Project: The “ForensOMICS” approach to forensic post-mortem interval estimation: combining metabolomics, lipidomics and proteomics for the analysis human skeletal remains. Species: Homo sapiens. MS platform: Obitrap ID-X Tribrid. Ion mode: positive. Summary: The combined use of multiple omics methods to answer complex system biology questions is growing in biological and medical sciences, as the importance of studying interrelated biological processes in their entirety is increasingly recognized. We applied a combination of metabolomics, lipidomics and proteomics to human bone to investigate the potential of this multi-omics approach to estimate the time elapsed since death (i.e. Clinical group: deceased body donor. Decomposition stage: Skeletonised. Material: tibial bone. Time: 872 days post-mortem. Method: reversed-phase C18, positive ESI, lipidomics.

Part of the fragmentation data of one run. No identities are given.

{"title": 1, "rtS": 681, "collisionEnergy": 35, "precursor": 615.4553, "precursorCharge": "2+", "Mz": [117.0909, 133.0858, 173.4565, 173.4657, 177.1121, 221.1386, 341.3420, 472.2901, 472.7894, 598.4609], "abundance": [112, 1000, 484, 163, 607, 234, 128, 111, 119, 115]}

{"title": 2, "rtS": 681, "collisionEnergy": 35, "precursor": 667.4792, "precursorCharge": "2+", "Mz": [133.0858, 173.4545, 173.4639, 177.1120, 199.1248, 221.1388, 313.3105, 357.3365, 658.9688, 659.4641], "abundance": [1000, 191, 396, 416, 91, 184, 149, 135, 89, 125]}

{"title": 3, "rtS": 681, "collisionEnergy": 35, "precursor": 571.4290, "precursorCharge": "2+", "Mz": [133.0858, 134.0893, 173.4561, 173.4656, 177.1121, 199.1252, 221.1384, 353.2165, 371.2290, 591.3585], "abundance": [1000, 104, 537, 227, 481, 181, 288, 103, 100, 97]}

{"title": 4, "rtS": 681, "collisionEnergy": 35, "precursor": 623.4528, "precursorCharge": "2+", "Mz": [117.0908, 133.0857, 173.4578, 177.1119, 221.1384, 313.3093, 723.4396, 740.4615, 784.4916, 1008.7426], "abundance": [109, 1000, 703, 472, 326, 157, 110, 98, 116, 109]}

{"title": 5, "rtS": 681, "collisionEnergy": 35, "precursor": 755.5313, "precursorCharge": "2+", "Mz": [133.0858, 147.3588, 173.4539, 173.4632, 177.1120, 221.1384, 221.6398, 309.1906, 313.3102, 755.5307], "abundance": [1000, 219, 136, 303, 602, 292, 127, 137, 242, 241]}

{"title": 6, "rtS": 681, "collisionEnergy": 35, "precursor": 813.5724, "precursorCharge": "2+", "Mz": [173.4565, 173.4658, 177.1121, 199.1252, 221.1382, 341.3415, 385.3682, 805.5598, 813.5728, 1180.7363], "abundance": [792, 284, 1000, 270, 396, 249, 232, 271, 448, 188]}

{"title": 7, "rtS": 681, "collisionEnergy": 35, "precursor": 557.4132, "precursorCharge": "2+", "Mz": [133.0858, 155.0990, 173.4541, 173.4633, 177.1122, 199.1252, 221.1381, 313.3087, 371.2277, 635.3846], "abundance": [1000, 120, 152, 379, 520, 112, 203, 119, 129, 114]}

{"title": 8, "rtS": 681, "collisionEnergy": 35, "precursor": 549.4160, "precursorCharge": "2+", "Mz": [133.0858, 173.4600, 177.1120, 199.1250, 221.1384, 341.3411, 406.2490, 547.3334, 635.3805, 679.4123], "abundance": [1000, 680, 544, 121, 264, 91, 144, 114, 109, 95]}

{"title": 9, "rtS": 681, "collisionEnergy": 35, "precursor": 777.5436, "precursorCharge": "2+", "Mz": [133.0858, 147.3540, 147.3633, 147.3740, 173.4603, 177.1121, 199.1260, 221.1384, 309.1897, 313.3097], "abundance": [1000, 237, 163, 123, 629, 557, 183, 284, 123, 165]}

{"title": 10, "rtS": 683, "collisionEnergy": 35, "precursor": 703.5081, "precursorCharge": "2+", "Mz": [133.0858, 134.0891, 173.4559, 173.4655, 175.0963, 177.1121, 221.1385, 297.3148, 341.3417, 1124.8236], "abundance": [1000, 84, 450, 263, 93, 574, 250, 93, 142, 89]}

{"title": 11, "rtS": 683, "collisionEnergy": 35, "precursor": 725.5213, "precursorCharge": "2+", "Mz": [133.0858, 173.4545, 173.4641, 177.1121, 221.1382, 265.1645, 385.3678, 916.5702, 1004.6163, 1124.8204], "abundance": [1000, 309, 484, 462, 252, 127, 164, 95, 107, 96]}

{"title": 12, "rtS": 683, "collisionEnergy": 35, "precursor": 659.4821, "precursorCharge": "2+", "Mz": [117.0908, 131.0700, 133.0858, 173.4616, 177.1121, 199.1252, 221.1385, 309.1903, 341.3421, 1036.7672], "abundance": [105, 137, 1000, 865, 636, 165, 205, 112, 196, 113]}

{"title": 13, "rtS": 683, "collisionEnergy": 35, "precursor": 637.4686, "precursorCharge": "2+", "Mz": [117.0909, 133.0858, 173.4602, 177.1122, 221.1384, 221.6402, 341.3412, 385.3691, 828.5154, 1081.8020], "abundance": [142, 946, 1000, 410, 365, 93, 141, 97, 87, 82]}

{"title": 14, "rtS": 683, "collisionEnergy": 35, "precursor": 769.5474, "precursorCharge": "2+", "Mz": [133.0858, 173.4542, 173.4637, 177.1121, 199.1254, 221.1382, 761.5367, 769.5425, 1004.6262, 1136.6960], "abundance": [1000, 292, 601, 600, 161, 226, 168, 145, 109, 107]}

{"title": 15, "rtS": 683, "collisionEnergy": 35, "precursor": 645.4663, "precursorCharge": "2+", "Mz": [117.0908, 133.0857, 147.3607, 173.4553, 173.4643, 177.1121, 199.1254, 221.1384, 357.3376, 828.5177], "abundance": [114, 1000, 167, 177, 190, 461, 146, 197, 101, 99]}

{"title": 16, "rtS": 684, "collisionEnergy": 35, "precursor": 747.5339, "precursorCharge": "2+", "Mz": [133.0858, 173.4601, 177.1121, 199.1251, 221.1383, 309.1909, 341.3419, 353.2171, 739.5243, 747.5449], "abundance": [1000, 844, 452, 182, 205, 145, 234, 101, 139, 116]}

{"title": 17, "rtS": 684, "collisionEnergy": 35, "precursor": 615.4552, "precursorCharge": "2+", "Mz": [133.0858, 155.0991, 173.4551, 173.4646, 177.1121, 221.1382, 318.3558, 341.3424, 400.7851, 829.1091], "abundance": [1000, 92, 484, 575, 668, 338, 88, 127, 87, 105]}

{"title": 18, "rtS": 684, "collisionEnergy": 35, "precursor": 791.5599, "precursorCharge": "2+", "Mz": [133.0858, 147.3607, 173.4635, 177.1120, 221.1383, 493.4256, 521.4567, 547.4709, 575.5038, 791.5706], "abundance": [1000, 260, 365, 509, 318, 410, 384, 221, 323, 282]}

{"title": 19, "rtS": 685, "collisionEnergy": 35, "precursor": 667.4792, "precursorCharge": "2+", "Mz": [133.0858, 173.4607, 177.1120, 199.1252, 221.1383, 243.1515, 265.1646, 309.1901, 313.3102, 659.4689], "abundance": [1000, 810, 538, 107, 185, 98, 157, 106, 171, 100]}

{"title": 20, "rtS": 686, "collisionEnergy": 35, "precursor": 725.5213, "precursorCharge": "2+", "Mz": [133.0860, 147.3522, 147.3629, 147.3727, 173.4625, 177.1124, 199.1253, 221.1384, 265.1647, 960.5933], "abundance": [1000, 305, 292, 158, 708, 703, 216, 171, 162, 163]}

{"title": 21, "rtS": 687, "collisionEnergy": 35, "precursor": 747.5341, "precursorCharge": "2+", "Mz": [133.0858, 173.4578, 177.1121, 199.1252, 221.1385, 229.6512, 341.3415, 353.2171, 385.3687, 747.5355], "abundance": [1000, 820, 464, 139, 313, 161, 174, 122, 108, 225]}

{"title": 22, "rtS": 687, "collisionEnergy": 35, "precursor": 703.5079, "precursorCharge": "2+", "Mz": [133.0857, 173.4572, 173.4666, 177.1120, 221.1384, 341.3410, 385.3669, 686.5151, 829.5189, 916.5564], "abundance": [910, 1000, 196, 529, 223, 111, 131, 107, 138, 107]}

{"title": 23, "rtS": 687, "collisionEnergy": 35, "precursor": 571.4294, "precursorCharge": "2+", "Mz": [117.0910, 133.0858, 147.3551, 173.4575, 177.1122, 221.1384, 353.2173, 372.2325, 428.2630, 554.4335], "abundance": [125, 1000, 202, 402, 688, 295, 145, 164, 126, 139]}

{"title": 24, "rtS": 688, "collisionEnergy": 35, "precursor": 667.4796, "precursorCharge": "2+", "Mz": [133.0858, 173.4613, 177.1121, 221.1384, 243.1511, 283.1738, 313.3102, 357.3371, 659.4650, 828.5153], "abundance": [857, 1000, 397, 334, 103, 92, 160, 88, 105, 89]}

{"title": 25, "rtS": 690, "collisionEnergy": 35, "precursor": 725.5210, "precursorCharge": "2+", "Mz": [133.0857, 173.4536, 173.4626, 177.1119, 221.1382, 341.3413, 385.3694, 717.0045, 725.5244, 1004.6203], "abundance": [1000, 124, 597, 387, 257, 119, 118, 101, 127, 104]}

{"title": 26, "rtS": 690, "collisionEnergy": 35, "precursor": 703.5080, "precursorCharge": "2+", "Mz": [133.0858, 147.3524, 147.3620, 173.4611, 177.1120, 199.1250, 221.1383, 341.3417, 385.3672, 917.5690], "abundance": [1000, 125, 168, 471, 474, 170, 331, 203, 110, 117]}

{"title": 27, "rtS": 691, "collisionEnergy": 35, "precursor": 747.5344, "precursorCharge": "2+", "Mz": [133.0858, 147.3608, 173.4597, 177.1121, 199.1250, 221.1383, 265.1646, 341.3418, 385.3687, 739.5217], "abundance": [1000, 134, 317, 573, 143, 241, 137, 137, 118, 147]}

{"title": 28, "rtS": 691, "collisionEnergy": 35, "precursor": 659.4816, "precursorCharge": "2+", "Mz": [117.0909, 133.0858, 173.4578, 173.4671, 177.1120, 199.1252, 221.1383, 341.3416, 828.5190, 1037.7642], "abundance": [112, 1000, 792, 119, 550, 180, 412, 195, 119, 141]}

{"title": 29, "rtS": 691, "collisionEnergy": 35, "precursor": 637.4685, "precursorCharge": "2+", "Mz": [117.0909, 133.0858, 173.4582, 177.1121, 199.1252, 221.1384, 341.3422, 784.4868, 828.5175, 992.7453], "abundance": [199, 1000, 738, 458, 125, 359, 238, 134, 140, 129]}

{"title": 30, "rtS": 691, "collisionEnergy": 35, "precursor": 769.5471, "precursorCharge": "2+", "Mz": [133.0858, 173.4615, 177.1121, 221.1380, 341.3415, 385.3687, 769.5426, 1048.6411, 1049.6447, 1213.8828], "abundance": [1000, 959, 450, 257, 193, 172, 155, 128, 159, 133]}

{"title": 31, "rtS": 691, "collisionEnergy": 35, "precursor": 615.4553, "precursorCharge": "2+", "Mz": [117.0908, 133.0858, 173.4622, 177.1120, 199.1253, 221.1383, 472.2878, 598.4603, 767.4658, 784.4887], "abundance": [120, 1000, 985, 705, 126, 425, 112, 132, 126, 114]}

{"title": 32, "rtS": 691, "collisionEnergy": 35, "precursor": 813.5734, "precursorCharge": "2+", "Mz": [147.3481, 147.3588, 147.3792, 173.4571, 177.1122, 221.1382, 341.3419, 385.3682, 805.5654, 859.7935], "abundance": [357, 610, 218, 1000, 853, 584, 295, 221, 271, 223]}

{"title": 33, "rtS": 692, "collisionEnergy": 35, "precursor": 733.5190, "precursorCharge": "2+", "Mz": [133.0858, 147.3570, 173.4624, 177.1122, 221.1384, 265.1646, 313.3102, 357.3376, 1140.8201, 1141.8220], "abundance": [1000, 123, 239, 452, 278, 88, 180, 130, 101, 109]}

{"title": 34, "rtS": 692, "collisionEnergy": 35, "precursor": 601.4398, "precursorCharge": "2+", "Mz": [117.0909, 133.0858, 134.0893, 173.4608, 177.1120, 178.1155, 221.1385, 231.2016, 497.0813, 785.4960], "abundance": [106, 827, 101, 1000, 360, 99, 142, 88, 86, 111]}

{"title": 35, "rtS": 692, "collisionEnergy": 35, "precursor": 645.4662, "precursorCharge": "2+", "Mz": [117.0907, 133.0858, 173.4541, 173.4637, 177.1121, 199.1254, 221.1385, 313.3107, 636.9563, 872.5385], "abundance": [159, 1000, 283, 617, 443, 199, 357, 151, 117, 120]}

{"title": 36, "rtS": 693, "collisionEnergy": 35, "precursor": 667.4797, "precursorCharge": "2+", "Mz": [133.0858, 147.3575, 173.4592, 177.1120, 199.1250, 221.1385, 265.1645, 313.3098, 357.3372, 916.5688], "abundance": [1000, 161, 419, 495, 151, 203, 131, 125, 136, 110]}

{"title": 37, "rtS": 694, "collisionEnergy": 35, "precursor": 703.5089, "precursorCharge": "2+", "Mz": [133.0858, 155.0989, 173.4620, 177.1120, 221.1382, 243.1511, 265.1649, 341.3423, 385.3695, 916.5681], "abundance": [1000, 92, 853, 465, 250, 82, 145, 123, 82, 80]}

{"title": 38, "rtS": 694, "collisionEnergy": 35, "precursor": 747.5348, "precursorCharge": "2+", "Mz": [133.0857, 173.4538, 173.4628, 177.1121, 199.1255, 221.1382, 341.3415, 385.3690, 739.5233, 1169.8558], "abundance": [1000, 195, 881, 438, 100, 161, 189, 117, 130, 103]}

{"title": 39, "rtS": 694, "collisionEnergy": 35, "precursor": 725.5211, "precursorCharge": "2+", "Mz": [131.0703, 133.0858, 173.4527, 173.4619, 177.1121, 199.1250, 221.1385, 341.3426, 725.5205, 1213.8817], "abundance": [109, 1000, 128, 640, 523, 126, 246, 159, 204, 103]}

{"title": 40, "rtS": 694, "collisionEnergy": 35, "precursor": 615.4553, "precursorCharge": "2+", "Mz": [117.0907, 133.0858, 173.4587, 177.1121, 199.1252, 221.1383, 341.3414, 385.3674, 472.2880, 607.4445], "abundance": [146, 1000, 638, 477, 111, 283, 127, 117, 111, 116]}

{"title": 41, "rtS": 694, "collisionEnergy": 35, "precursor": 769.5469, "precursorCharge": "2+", "Mz": [133.0858, 173.4567, 173.4662, 175.0965, 177.1120, 221.1381, 265.1640, 341.3424, 385.3683, 769.5450], "abundance": [1000, 555, 177, 109, 419, 187, 125, 104, 175, 102]}

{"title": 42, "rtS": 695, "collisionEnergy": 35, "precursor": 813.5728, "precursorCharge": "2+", "Mz": [173.4612, 177.1120, 184.0734, 221.1383, 309.1905, 341.3415, 385.3682, 805.5615, 813.5618, 1345.9581], "abundance": [1000, 693, 163, 529, 161, 187, 189, 237, 149, 183]}

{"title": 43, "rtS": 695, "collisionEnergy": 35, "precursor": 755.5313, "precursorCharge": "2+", "Mz": [133.0858, 147.3543, 147.3653, 173.4578, 177.1121, 221.1383, 313.3101, 357.3376, 482.4295, 538.4915], "abundance": [1000, 149, 113, 368, 417, 323, 115, 108, 132, 158]}

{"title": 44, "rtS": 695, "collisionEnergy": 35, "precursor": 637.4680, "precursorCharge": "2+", "Mz": [117.0909, 133.0858, 173.4565, 173.4661, 177.1120, 199.1254, 221.1383, 341.3410, 767.4644, 784.4901], "abundance": [176, 1000, 790, 261, 352, 109, 319, 107, 102, 119]}

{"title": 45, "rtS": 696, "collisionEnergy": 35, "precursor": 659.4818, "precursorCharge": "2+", "Mz": [117.0909, 133.0858, 173.4550, 173.4648, 177.1121, 221.1384, 341.3419, 353.2162, 385.3678, 1037.7728], "abundance": [127, 1000, 421, 446, 484, 203, 117, 128, 142, 125]}

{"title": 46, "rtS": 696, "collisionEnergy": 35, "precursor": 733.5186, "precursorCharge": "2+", "Mz": [133.0858, 173.4592, 177.1121, 199.1250, 221.1382, 243.1508, 309.1905, 313.3104, 353.2177, 357.3365], "abundance": [1000, 922, 536, 192, 306, 126, 103, 146, 132, 126]}

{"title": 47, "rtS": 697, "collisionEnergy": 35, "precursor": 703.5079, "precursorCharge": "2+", "Mz": [133.0858, 147.3552, 173.4636, 177.1121, 221.1383, 243.1521, 341.3418, 385.3692, 694.9962, 1124.8195], "abundance": [1000, 133, 184, 415, 356, 112, 126, 164, 109, 99]}

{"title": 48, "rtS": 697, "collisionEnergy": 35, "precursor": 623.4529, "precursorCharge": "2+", "Mz": [117.0908, 133.0858, 173.4595, 177.1122, 199.1253, 207.6386, 221.1383, 313.3098, 353.2179, 357.3369], "abundance": [143, 1000, 622, 437, 90, 105, 205, 116, 100, 98]}

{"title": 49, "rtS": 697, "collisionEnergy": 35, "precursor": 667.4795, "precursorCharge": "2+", "Mz": [131.0699, 133.0858, 173.4540, 173.4637, 177.1121, 199.1257, 221.1384, 313.3103, 353.2177, 659.4675], "abundance": [144, 1000, 284, 544, 616, 134, 226, 150, 122, 124]}

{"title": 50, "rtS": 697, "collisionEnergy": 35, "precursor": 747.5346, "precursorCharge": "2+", "Mz": [133.0858, 134.0891, 173.4605, 175.0964, 177.1121, 199.1254, 221.1384, 309.1904, 341.3421, 987.5867], "abundance": [1000, 104, 792, 103, 479, 117, 301, 110, 178, 95]}

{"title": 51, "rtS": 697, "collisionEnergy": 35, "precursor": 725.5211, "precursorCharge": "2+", "Mz": [133.0858, 173.4586, 177.1121, 221.1384, 341.3428, 717.5036, 725.5201, 811.4896, 1168.8452, 1259.0991], "abundance": [1000, 991, 596, 266, 199, 126, 165, 165, 117, 114]}

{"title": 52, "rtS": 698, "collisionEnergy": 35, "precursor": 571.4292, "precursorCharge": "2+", "Mz": [133.0858, 173.4579, 177.1120, 199.1253, 221.1382, 372.2330, 428.2603, 428.7632, 554.4354, 948.7175], "abundance": [1000, 727, 595, 158, 406, 120, 166, 141, 164, 137]}

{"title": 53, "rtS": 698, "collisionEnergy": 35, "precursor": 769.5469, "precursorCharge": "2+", "Mz": [133.0858, 173.4539, 173.4635, 177.1121, 221.1386, 341.3413, 385.3687, 761.5366, 1124.8226, 1168.8425], "abundance": [1000, 269, 607, 412, 173, 104, 101, 139, 97, 108]}

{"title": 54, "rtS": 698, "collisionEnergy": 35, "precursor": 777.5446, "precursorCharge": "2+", "Mz": [133.0858, 173.4558, 173.4653, 177.1121, 221.1383, 309.1916, 313.3105, 353.2180, 357.3363, 1316.9260], "abundance": [1000, 469, 275, 496, 262, 104, 140, 110, 150, 96]}

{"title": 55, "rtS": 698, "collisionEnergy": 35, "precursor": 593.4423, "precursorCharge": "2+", "Mz": [117.0909, 133.0858, 134.0894, 173.4557, 173.4653, 177.1120, 221.1383, 585.4297, 621.1259, 905.6971], "abundance": [153, 1000, 134, 774, 526, 409, 387, 129, 114, 123]}

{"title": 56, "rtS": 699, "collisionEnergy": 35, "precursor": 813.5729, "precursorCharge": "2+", "Mz": [173.4577, 177.1120, 199.1253, 221.1385, 309.1902, 341.3411, 385.3693, 805.0612, 813.5690, 1212.8713], "abundance": [1000, 656, 204, 329, 176, 159, 172, 198, 342, 144]}

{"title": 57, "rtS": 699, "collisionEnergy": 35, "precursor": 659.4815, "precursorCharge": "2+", "Mz": [117.0908, 133.0857, 134.0891, 147.3579, 173.4573, 177.1120, 221.1381, 341.3417, 385.3679, 651.9700], "abundance": [145, 1000, 133, 174, 311, 394, 239, 164, 116, 107]}

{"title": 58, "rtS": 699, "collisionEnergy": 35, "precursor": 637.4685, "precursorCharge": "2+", "Mz": [117.0911, 133.0858, 173.4579, 177.1120, 221.1384, 309.1912, 341.3423, 629.4582, 784.4896, 873.5410], "abundance": [124, 1000, 834, 444, 315, 164, 145, 122, 114, 127]}

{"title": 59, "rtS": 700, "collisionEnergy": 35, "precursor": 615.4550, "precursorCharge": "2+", "Mz": [117.0908, 133.0858, 173.4548, 173.4643, 177.1120, 199.1251, 221.1382, 341.3420, 397.2476, 607.4426], "abundance": [110, 1000, 331, 386, 458, 98, 272, 155, 92, 86]}

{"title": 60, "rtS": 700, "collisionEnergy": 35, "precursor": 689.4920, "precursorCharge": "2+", "Mz": [133.0857, 147.3547, 147.3649, 173.4579, 177.1119, 199.1252, 221.1380, 313.3093, 681.4796, 1009.7341], "abundance": [1000, 148, 82, 292, 512, 99, 241, 103, 79, 80]}
